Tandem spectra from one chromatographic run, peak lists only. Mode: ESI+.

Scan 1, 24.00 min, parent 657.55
[425.33 (50) / 429.46 (108) / 443.47 (95) / 445.47 (42) / 449.28 (113) / 451.44 (59) / 595.62 (43) / 603.55 (78) / 613.59 (68) / 620.95 (43) / 621.66 (116) / 639.54 (999)]

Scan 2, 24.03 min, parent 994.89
[331.32 (58) / 389.42 (48) / 413.39 (61) / 425.43 (45) / 429.50 (42) / 431.43 (71) / 443.36 (86) / 449.36 (512) / 451.49 (66) / 513.46 (44) / 515.32 (95) / 531.35 (59) / 595.49 (45) / 601.48 (44) / 603.66 (79) / 621.49 (389) / 639.53 (789) / 657.52 (999) / 713.58 (515) / 909.73 (724) / 927.75 (937) / 945.73 (98)]

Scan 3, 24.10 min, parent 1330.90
[957.69 (39) / 975.73 (102) / 1244.75 (85) / 1245.91 (894) / 1263.92 (79) / 1311.87 (40) / 1312.96 (147) / 1330.85 (999)]

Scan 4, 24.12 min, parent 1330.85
[939.82 (41) / 975.85 (61) / 1227.83 (67) / 1245.94 (814) / 1263.73 (109) / 1313.04 (103) / 1330.92 (999)]

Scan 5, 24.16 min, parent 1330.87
[621.56 (25) / 957.70 (41) / 975.71 (68) / 1227.98 (30) / 1245.09 (160) / 1245.92 (611) / 1263.91 (60) / 1311.84 (52) / 1312.95 (113) / 1330.88 (999)]

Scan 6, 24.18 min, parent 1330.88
[891.59 (24) / 975.77 (87) / 993.61 (33) / 1245.89 (596) / 1263.73 (42) / 1312.82 (115) / 1330.83 (999)]

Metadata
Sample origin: Celastrus orbiculatus
Mass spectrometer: Thermo LTQ
Study: 20200424 Celastrace orbiculatus CBNU
Keywords: Dihydroagarofuran
MassIVE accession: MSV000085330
